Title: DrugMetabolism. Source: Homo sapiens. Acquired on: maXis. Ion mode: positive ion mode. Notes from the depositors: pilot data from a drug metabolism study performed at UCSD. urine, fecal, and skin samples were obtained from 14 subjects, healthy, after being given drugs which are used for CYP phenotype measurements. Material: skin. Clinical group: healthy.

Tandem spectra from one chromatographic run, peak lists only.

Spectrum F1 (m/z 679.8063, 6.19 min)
m/z, Height
365.1349, 999
337.1063, 420
366.1392, 231
255.2315, 223
283.2611, 220
677.4550, 120
338.1111, 116
409.2674, 108
89.0546, 87
676.7819, 76
247.8321, 68
267.1762, 66
117.0862, 64
563.3793, 64
677.1237, 49
496.8296, 48
438.2852, 46
438.3134, 46
87.0394, 46
503.3163, 44
233.1779, 43
133.0890, 42
229.1497, 42
389.2425, 42
676.9370, 40
547.3809, 39
101.0933, 39
677.5444, 39
408.2614, 38
467.8097, 37
284.2663, 37
583.3874, 36
186.1217, 35
437.2850, 35
677.6299, 35
438.8022, 34

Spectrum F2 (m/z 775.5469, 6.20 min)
m/z, Height
281.2479, 999
186.1231, 569
99.0764, 409
117.0880, 387
302.2097, 345
215.1427, 335
273.1884, 259
175.1316, 253
244.1648, 233
282.2507, 230
505.3403, 212
337.1061, 206
233.1782, 205
331.2245, 190
563.3759, 183
445.2783, 182
447.2954, 177
389.2508, 173
115.0717, 165
159.1360, 158
773.5788, 151
371.2399, 147
101.0935, 140
360.2519, 135
506.3384, 135
363.9171, 125
621.4205, 123
772.5605, 123
185.1137, 122
293.2005, 122
309.2811, 115
771.6705, 104
243.1581, 101
157.1170, 99
380.2764, 99
679.4535, 93

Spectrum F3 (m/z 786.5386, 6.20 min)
m/z, Height
783.0460, 999
782.5452, 751
783.5463, 602
786.5375, 497
784.0505, 211
784.5479, 97
783.8681, 61
784.2088, 54
783.6144, 52
281.2469, 51
784.8671, 33

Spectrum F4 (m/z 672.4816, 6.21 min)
m/z, Height
117.0884, 999
186.1211, 654
233.1762, 654
108.0831, 638
166.1252, 514
175.1324, 501
215.1434, 444
115.0728, 437
205.1915, 428
563.3752, 342
137.1049, 325
101.0909, 322
389.2502, 300
195.1507, 297
425.3863, 275
99.0743, 242
244.1602, 236
253.1909, 233
204.1512, 230
447.2901, 230
195.8011, 223
157.1214, 214
166.0880, 211
423.3584, 182
123.1181, 172
81.0269, 169
621.4160, 169
189.1103, 163
177.1171, 150
291.2203, 150
187.1325, 140
235.1632, 137
360.2524, 131
407.3643, 131
133.0848, 128
217.1920, 128

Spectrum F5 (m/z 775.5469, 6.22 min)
m/z, Height
186.1221, 999
281.2467, 912
215.1447, 680
244.1673, 548
302.2109, 514
117.0868, 482
273.1862, 469
389.2496, 422
447.2939, 421
175.1314, 420
101.0917, 359
505.3376, 355
331.2267, 286
679.4519, 270
233.1747, 252
773.5722, 248
291.2184, 236
563.3770, 233
737.5016, 213
302.7147, 212
282.2497, 204
680.4645, 190
185.1135, 188
775.5370, 180
99.0754, 163
115.0713, 163
561.3618, 163
214.1324, 159
619.4012, 156
677.4227, 151
235.1606, 146
773.5234, 144
445.2785, 137
206.1349, 135
772.5272, 131
621.4083, 129

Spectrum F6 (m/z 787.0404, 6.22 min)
m/z, Height
783.0424, 999
787.0395, 999
783.5433, 575
784.0517, 343
785.5280, 165
782.5438, 101
281.2487, 73
783.6195, 72
784.5431, 72
784.6116, 64
783.8712, 56
785.0665, 50
365.1496, 41
784.2096, 40
389.2404, 31

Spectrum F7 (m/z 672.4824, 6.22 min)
m/z, Height
233.1736, 999
108.0829, 950
175.1302, 728
117.0889, 709
137.1048, 695
166.1272, 649
273.1855, 495
157.1185, 479
215.1486, 394
669.4510, 375
253.8515, 369
425.3759, 328
195.8052, 326
99.0772, 323
195.1504, 323
234.8366, 301
389.2508, 285
159.1422, 276
244.1665, 252
101.0910, 249
621.4117, 244
423.3627, 213
173.1131, 200
622.4171, 183
177.1180, 181
505.3316, 181
196.1425, 172
563.3744, 172
669.5068, 170
186.1332, 161
206.1420, 156
331.2281, 140
447.2943, 137
291.2173, 131
115.0691, 129
283.2543, 129

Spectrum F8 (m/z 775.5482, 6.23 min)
m/z, Height
215.1443, 999
244.1674, 814
186.1228, 771
175.1309, 703
117.0874, 702
281.2482, 643
157.1183, 574
621.4182, 563
233.1758, 559
273.1856, 507
157.1039, 447
389.2536, 422
81.0258, 340
302.2131, 337
185.1149, 321
447.2913, 318
563.3701, 315
772.0192, 315
679.4588, 299
505.3358, 289
177.1135, 285
214.1373, 280
737.5131, 270
331.2252, 258
159.1350, 243
99.0755, 242
773.5666, 237
503.3242, 218
564.3763, 196
445.2767, 180
622.4142, 175
197.1143, 168
331.7307, 166
264.1798, 147
328.2220, 144
156.0924, 141

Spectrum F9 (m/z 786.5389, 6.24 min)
m/z, Height
786.5378, 999
783.0452, 879
782.5432, 536
783.5447, 445
784.0508, 197
784.5648, 64
783.8690, 63
784.2097, 48
117.0879, 37
281.2470, 32

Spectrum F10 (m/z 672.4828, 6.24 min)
m/z, Height
233.1743, 999
117.0888, 924
137.1037, 752
108.0831, 668
115.0719, 584
175.1324, 494
166.1266, 459
195.1485, 403
99.0763, 331
81.0266, 328
291.2154, 321
389.2432, 291
215.1475, 284
87.0389, 277
157.1042, 240
423.3659, 212
447.2974, 210
621.4219, 210
101.0904, 207
157.1196, 207
186.1222, 205
669.5212, 196
159.1328, 158
176.1400, 158
244.1649, 158
234.1780, 151
100.0822, 149
506.3360, 149
309.2273, 135
337.1075, 133
177.1127, 130
545.3593, 128
505.3397, 123
303.2060, 121
224.1677, 112
256.1581, 109

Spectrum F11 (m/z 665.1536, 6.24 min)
m/z, Height
175.1311, 999
117.0872, 947
137.1044, 883
108.0825, 588
233.1734, 425
115.0719, 416
166.1238, 341
663.4653, 299
663.5104, 260
99.0768, 249
349.2603, 163
662.4669, 147
291.2162, 118
101.0910, 117
87.0409, 112
157.1188, 94
195.1491, 94
262.1965, 90
118.0866, 89
224.1667, 87
425.3124, 86
173.1196, 81
100.0791, 80
204.1549, 75
365.1330, 71
133.0819, 70
207.1473, 69
283.2598, 69
407.3008, 68
466.3340, 68
599.4310, 68
660.4546, 68
337.1011, 67
158.1237, 64
159.1329, 64
177.1385, 64

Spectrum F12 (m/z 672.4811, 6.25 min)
m/z, Height
117.0875, 999
175.1299, 772
137.1056, 691
186.1228, 565
108.0797, 555
87.0394, 518
447.2916, 511
195.1478, 491
371.2405, 467
115.0697, 464
233.1719, 376
505.3311, 346
81.0257, 332
157.1200, 322
621.4255, 312
283.2669, 308
101.0903, 302
389.2516, 298
563.3901, 288
166.1204, 271
423.3631, 268
244.1657, 254
99.0767, 237
177.1161, 227
167.1308, 207
206.1413, 196
215.1451, 193
254.1821, 193
234.8304, 190
251.1863, 190
619.4011, 176
234.1823, 169
423.3114, 156
329.1609, 152
279.2021, 149
669.5194, 149

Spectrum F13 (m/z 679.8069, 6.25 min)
m/z, Height
365.1374, 999
337.1036, 536
366.1390, 348
255.2333, 268
677.5674, 144
283.2605, 142
247.8298, 141
244.1649, 128
467.3068, 117
496.3332, 114
338.1098, 109
215.1436, 102
677.4960, 102
117.0865, 101
468.3102, 97
186.1232, 93
677.4589, 88
387.2329, 79
505.3457, 79
467.8063, 78
267.1730, 76
447.2956, 76
233.1729, 74
351.2284, 70
438.7825, 67
409.2693, 66
108.0808, 65
302.2120, 65
157.1021, 63
331.2419, 61
496.8275, 57
371.2549, 53
438.3080, 52
516.3498, 52
115.0765, 50
229.1944, 49

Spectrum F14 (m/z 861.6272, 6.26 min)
m/z, Height
861.6266, 999
782.5406, 117
269.2476, 111
859.6094, 62
175.1302, 60
117.0871, 58
783.0421, 47
783.5443, 39
159.1374, 38
859.6692, 37
857.5715, 33
857.6452, 33
233.1740, 27
133.0809, 27
859.8867, 25
87.0406, 24
171.1380, 23
89.0550, 22
101.0917, 21
177.1129, 21
787.0472, 21
251.1858, 18
283.2572, 18
115.0703, 18
858.5820, 18
858.6044, 17
858.6713, 17
236.1659, 15
255.2354, 15
172.1417, 15
854.5815, 15
632.4517, 15
780.5640, 15
221.1394, 14
519.4008, 14
549.4986, 14

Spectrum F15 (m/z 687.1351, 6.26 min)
m/z, Height
687.1359, 999
117.0885, 190
684.4791, 147
684.9791, 138
166.1254, 133
380.2468, 98
685.5009, 88
685.4282, 81
244.1682, 72
137.1031, 66
683.5467, 66
684.6421, 65
255.2295, 64
685.1372, 60
496.3362, 55
175.1315, 55
186.1229, 55
684.5460, 55
262.1926, 53
101.0935, 51
247.8292, 51
685.5547, 49
683.4211, 49
525.3442, 47
683.5092, 44
233.1753, 43
87.0392, 42
665.0905, 42
213.7876, 40
176.1472, 39
291.1814, 37
282.2751, 36
215.1567, 35
236.1684, 34
115.0732, 34
159.1386, 33

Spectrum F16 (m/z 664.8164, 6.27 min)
m/z, Height
117.0887, 999
175.1316, 749
233.1735, 493
137.1044, 403
108.0816, 401
115.0721, 252
157.1202, 231
291.2179, 214
87.0396, 178
99.0756, 172
662.4644, 131
195.1508, 128
118.0910, 123
176.1315, 113
101.0949, 107
367.2711, 100
662.9641, 98
224.1694, 98
204.1537, 85
425.3126, 79
133.0845, 71
493.3423, 71
262.1983, 69
166.1285, 68
661.3567, 68
146.1096, 67
159.1373, 66
234.1786, 65
599.4460, 64
185.1450, 58
541.3940, 53
283.2661, 51
309.2286, 51
483.3507, 50
173.1148, 50
251.1779, 44

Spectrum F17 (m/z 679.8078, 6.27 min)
m/z, Height
365.1366, 999
337.1056, 432
366.1398, 291
255.2340, 169
677.4672, 166
117.0890, 111
677.5686, 107
247.8300, 104
283.2603, 102
677.1296, 89
273.1842, 89
496.3281, 89
302.2080, 82
99.0746, 80
248.1643, 74
227.8100, 73
228.8152, 73
467.8168, 73
159.1365, 72
380.7504, 72
429.2815, 67
389.2594, 66
438.7899, 65
338.1018, 65
505.3300, 62
186.1219, 62
244.1681, 59
641.4353, 58
101.0912, 56
563.3920, 55
177.1147, 55
467.3100, 55
409.2676, 53
437.2808, 53
215.1481, 52
89.0537, 52

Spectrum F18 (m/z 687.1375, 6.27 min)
m/z, Height
687.1365, 999
117.0895, 131
215.1464, 86
684.4784, 85
684.9778, 79
685.4772, 69
175.1276, 65
166.1258, 64
233.1779, 57
247.8270, 56
467.8089, 49
496.3289, 49
115.0698, 47
157.1186, 47
291.2077, 45
496.8286, 45
224.1692, 43
283.2645, 43
505.3232, 43
293.2174, 41
521.8676, 39
685.4311, 39
685.6179, 38
684.5970, 37
683.6131, 34
325.2153, 33
675.2554, 33
447.2917, 31
503.1552, 31
657.5319, 31
125.0832, 30
378.2266, 30
621.4199, 30

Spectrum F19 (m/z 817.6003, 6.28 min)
m/z, Height
817.6014, 999
815.8627, 180
815.5229, 94
117.0887, 87
269.2496, 50
738.5222, 41
816.0567, 40
311.2943, 39
133.0817, 36
101.0898, 34
337.1057, 34
307.2643, 33
814.5432, 33
380.2538, 32
554.3703, 30
525.3579, 29
654.5997, 29
159.1384, 28
273.1895, 28
813.5444, 28
217.1819, 27
583.3915, 26
814.1979, 25
177.1210, 25
438.7812, 24
175.1124, 21
216.1458, 21
282.2580, 20
813.6550, 20
326.2256, 20
345.2105, 20
178.1253, 19
301.2056, 19
392.2839, 19
429.3447, 19
634.5614, 18

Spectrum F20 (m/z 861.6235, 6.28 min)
m/z, Height
861.6245, 999
859.6219, 102
269.2510, 97
857.6642, 69
327.2576, 54
307.2638, 51
858.6765, 49
858.6057, 48
191.1345, 47
201.1143, 43
859.6723, 39
783.0840, 38
858.0893, 36
133.0826, 32
140.1337, 30
738.9983, 30
858.5239, 30
860.1049, 29
89.0560, 28
226.1468, 28
243.2435, 28
365.1419, 28
467.0648, 28
502.3011, 28
732.3940, 28
852.0782, 28
390.7379, 27
821.0645, 27
834.0236, 27
277.0368, 26
493.3677, 25
284.2657, 24
181.1231, 23
357.2156, 23
387.7675, 23
713.7266, 23

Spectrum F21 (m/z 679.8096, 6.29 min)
m/z, Height
365.1369, 999
337.1044, 699
255.2312, 422
409.2679, 368
283.2621, 340
175.1287, 338
117.0890, 296
186.1228, 292
380.2477, 282
467.3112, 272
366.1368, 262
247.8290, 240
677.4644, 228
267.1771, 220
273.1926, 212
496.3300, 208
409.7680, 206
215.1433, 202
677.5704, 194
99.0788, 184
351.7282, 166
621.4139, 164
81.0282, 162
389.2464, 152
525.3585, 152
563.3784, 150
438.2892, 148
157.1197, 144
525.8535, 140
233.1810, 138
447.2934, 136
244.1644, 134
437.2787, 130
360.7503, 128
408.2622, 124
496.8408, 122

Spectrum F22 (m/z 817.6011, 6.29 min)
m/z, Height
817.6040, 999
815.5690, 115
175.1309, 57
297.2776, 57
409.2627, 54
294.2104, 45
349.2664, 42
233.1730, 41
815.8868, 41
814.5908, 40
133.0809, 40
166.1270, 40
89.0558, 39
815.3661, 39
269.2494, 38
816.0771, 37
159.1409, 37
331.2307, 36
117.0878, 35
281.2455, 35
239.0966, 33
435.2540, 30
496.3300, 30
177.1078, 29
816.0388, 29
814.2090, 28
178.1286, 26
311.2910, 26
815.0598, 25
357.0568, 25
612.4074, 25
814.6500, 25
255.2311, 24
525.3368, 24
787.1179, 24
815.6675, 23

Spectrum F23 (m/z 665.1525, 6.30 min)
m/z, Height
175.1312, 999
117.0877, 938
233.1730, 582
137.1046, 434
166.1252, 396
115.0721, 335
108.0822, 322
291.2156, 321
101.0919, 240
99.0765, 231
195.1482, 231
87.0397, 230
663.4542, 209
157.1213, 186
662.9624, 185
662.4614, 169
176.1324, 131
663.5260, 127
204.1597, 123
483.3538, 118
118.0911, 97
262.1975, 95
133.0833, 89
425.3147, 89
234.1749, 84
292.2219, 82
662.3564, 81
541.4012, 80
599.4349, 79
159.1367, 76
365.1411, 76
661.3541, 72
327.2562, 70
283.2633, 68
349.2567, 67
224.1726, 60

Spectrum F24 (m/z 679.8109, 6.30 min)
m/z, Height
365.1369, 999
337.1058, 463
247.8279, 346
467.3130, 210
117.0893, 180
255.2362, 172
496.3270, 159
233.1738, 158
438.7917, 158
409.2732, 156
342.2204, 143
677.4553, 140
186.1239, 139
366.1382, 123
291.2160, 122
380.2420, 121
525.3525, 119
467.8051, 117
409.7643, 109
438.2853, 109
380.7485, 99
302.2114, 97
175.1355, 94
244.1669, 93
338.1013, 89
157.0986, 88
228.8153, 87
676.9599, 85
248.1576, 84
505.3271, 84
387.2388, 80
447.3000, 80
554.8702, 77
351.2239, 75
545.3642, 74
677.1208, 74

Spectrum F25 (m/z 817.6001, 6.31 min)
m/z, Height
817.6010, 999
815.5616, 199
816.0642, 110
337.1080, 62
87.0396, 55
269.2475, 55
409.2722, 49
233.1726, 46
468.3228, 42
99.0752, 36
179.1048, 34
813.6016, 34
117.0830, 32
321.2413, 29
496.3255, 29
135.1031, 27
299.0629, 27
503.1122, 27
355.0694, 26
204.1543, 25
262.7112, 25
298.2801, 25
737.5092, 24
383.2617, 23
239.0924, 23
555.3473, 23
616.5169, 23
327.2555, 22
407.8054, 22
467.3109, 22
236.0660, 21
738.5101, 21
814.6793, 21
300.6935, 20
374.0777, 20
496.8201, 20

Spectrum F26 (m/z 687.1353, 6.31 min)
m/z, Height
687.1367, 999
175.1311, 176
117.0880, 128
685.4850, 76
137.1046, 73
99.0765, 71
325.2191, 67
101.0942, 65
603.4485, 61
233.1748, 59
204.1529, 57
684.4667, 56
685.4382, 56
283.2573, 53
438.2899, 49
255.2297, 47
496.3274, 47
157.1168, 46
604.4349, 43
684.6235, 41
313.1986, 40
467.3030, 40
286.8655, 39
195.1505, 38
683.5199, 36
108.0798, 35
247.8209, 34
89.0505, 33
267.1700, 33
305.8700, 33
389.2544, 33
641.4117, 31
186.1217, 31
351.2224, 28

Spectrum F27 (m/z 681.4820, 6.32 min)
m/z, Height
681.4830, 999
365.1360, 812
337.1037, 308
99.0761, 174
267.1750, 167
438.2878, 162
255.2315, 148
380.2476, 136
117.0887, 134
679.5089, 118
366.1388, 112
467.3119, 112
679.4598, 112
438.7878, 109
175.1313, 106
583.3940, 104
247.8271, 103
678.9972, 101
496.8271, 100
563.3758, 94
186.1244, 94
554.3713, 88
409.2667, 87
505.3331, 86
467.8098, 84
409.7719, 83
157.1186, 82
679.5661, 80
351.2279, 78
429.2859, 74
496.3248, 74
215.1443, 73
525.8682, 72
338.0992, 68
525.3544, 67
331.2140, 65

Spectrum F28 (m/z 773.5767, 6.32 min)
m/z, Height
773.5731, 999
771.5176, 147
281.2520, 100
771.8335, 98
769.6670, 86
770.6806, 75
772.0490, 70
175.1306, 57
409.2696, 51
133.0836, 43
117.0842, 42
215.1488, 42
771.6766, 41
770.5703, 38
269.2446, 37
770.5139, 37
278.2172, 35
769.5685, 34
583.3999, 32
109.0980, 32
244.1727, 30
273.1936, 30
309.2747, 30
770.1438, 30
297.2813, 29
302.1933, 27
573.3926, 27
99.0751, 27
505.3336, 25
307.2646, 25
524.3400, 25
367.2386, 24
427.3563, 24
771.5931, 24
506.3401, 23
213.0077, 22

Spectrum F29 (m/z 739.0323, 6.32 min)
m/z, Height
281.2476, 999
409.2678, 384
737.5265, 339
496.8307, 337
186.1206, 320
554.3724, 289
736.0381, 289
438.2893, 285
133.0843, 266
282.2509, 244
409.7628, 229
309.2807, 225
525.3511, 223
736.5375, 196
247.8270, 194
467.3116, 194
157.1215, 180
89.0570, 178
87.0392, 167
380.2442, 161
81.0261, 157
117.0860, 155
621.4167, 155
737.0523, 155
447.2940, 153
244.1670, 147
467.8154, 147
736.5018, 145
265.1885, 142
496.3362, 142
735.5320, 142
351.2275, 138
429.2831, 136
176.1384, 134
177.1108, 132
248.1598, 120

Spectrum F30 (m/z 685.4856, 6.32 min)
m/z, Height
681.9861, 999
682.4841, 635
682.9897, 358
681.4831, 237
117.0882, 179
302.2101, 103
233.1707, 101
603.4469, 92
175.1343, 88
157.1067, 86
389.2593, 80
381.2289, 72
101.0932, 69
159.1303, 68
275.2175, 66
683.5110, 65
81.0244, 60
683.5364, 59
685.4811, 59
137.1050, 56
387.2296, 56
166.1218, 55
227.1279, 54
229.1405, 54
255.2240, 51
213.7910, 50
305.8767, 49
447.2950, 49
630.3174, 48
663.0471, 48
369.1663, 47
262.1272, 45
283.2729, 45
542.3977, 45
552.8831, 44
